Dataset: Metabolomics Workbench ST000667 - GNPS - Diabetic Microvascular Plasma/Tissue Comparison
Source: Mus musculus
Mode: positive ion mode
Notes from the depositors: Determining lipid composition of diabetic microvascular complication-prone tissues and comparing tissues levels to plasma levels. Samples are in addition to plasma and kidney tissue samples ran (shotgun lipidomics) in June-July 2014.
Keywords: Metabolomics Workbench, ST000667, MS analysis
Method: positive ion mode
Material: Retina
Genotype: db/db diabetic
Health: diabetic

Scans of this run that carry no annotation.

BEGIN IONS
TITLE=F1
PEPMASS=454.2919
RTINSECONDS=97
282.2785 227
313.2730 999
454.2971 837
END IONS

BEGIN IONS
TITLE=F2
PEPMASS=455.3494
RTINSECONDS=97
59.0598 88
59.0670 182
195.0313 80
232.9719 174
314.2749 999
314.2973 152
335.0437 157
373.2191 579
394.2163 170
455.3468 305
END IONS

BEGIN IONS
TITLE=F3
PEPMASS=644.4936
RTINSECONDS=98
89.0612 20
133.0863 36
177.1142 21
213.2226 31
221.1393 24
257.2497 17
301.2714 46
459.2501 34
459.2811 69
584.1777 52
584.1987 90
584.2253 39
627.4443 100
627.4713 163
644.4906 999
END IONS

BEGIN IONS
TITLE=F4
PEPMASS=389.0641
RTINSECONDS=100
59.0629 52
116.9682 307
134.9789 49
195.0358 999
371.0515 146
389.0639 73
END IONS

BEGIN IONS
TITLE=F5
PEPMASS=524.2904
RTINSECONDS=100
116.9686 163
184.0722 276
185.0764 65
186.0776 40
195.0356 999
END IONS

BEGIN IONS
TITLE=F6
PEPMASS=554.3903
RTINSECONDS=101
184.0741 151
413.3017 154
478.3254 123
496.3379 999
554.3854 86
END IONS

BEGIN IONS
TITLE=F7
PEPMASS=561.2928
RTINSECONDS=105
59.0631 172
195.0346 16
367.1944 72
440.9594 23
457.2133 8
501.1436 8
517.0942 11
543.3837 10
559.4863 24
561.2936 999
END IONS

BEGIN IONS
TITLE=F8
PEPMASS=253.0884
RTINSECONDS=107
59.0632 429
116.9683 743
134.9783 70
195.0355 999
253.0885 113
END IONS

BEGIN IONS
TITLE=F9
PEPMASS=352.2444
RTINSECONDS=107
81.0195 274
94.0264 73
136.0710 44
150.0888 148
164.1026 69
165.1116 517
179.1262 42
180.1002 43
193.1046 99
194.1151 999
208.1323 94
210.1110 122
238.1079 86
306.2378 138
335.2916 133
352.2460 611
END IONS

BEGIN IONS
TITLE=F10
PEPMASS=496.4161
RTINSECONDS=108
86.0992 53
89.0612 91
104.1079 227
125.0008 66
133.0863 152
184.0730 999
195.0405 55
283.1721 461
313.2747 96
318.1312 61
478.3272 529
479.3982 266
494.8516 44
496.4226 533
END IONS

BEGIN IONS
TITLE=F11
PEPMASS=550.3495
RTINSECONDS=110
184.0721 576
430.2240 25
491.2251 38
533.2403 38
533.2679 28
550.3456 999
END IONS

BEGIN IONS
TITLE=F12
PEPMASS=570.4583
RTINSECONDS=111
89.0640 20
133.0880 61
177.1117 18
184.0748 47
186.0789 18
195.0364 59
221.1392 39
327.1991 16
350.2072 13
371.2280 151
376.3161 299
385.2767 34
428.9878 19
466.1948 54
510.1801 15
511.2678 15
512.3542 135
553.4178 115
553.4429 90
570.4517 999
END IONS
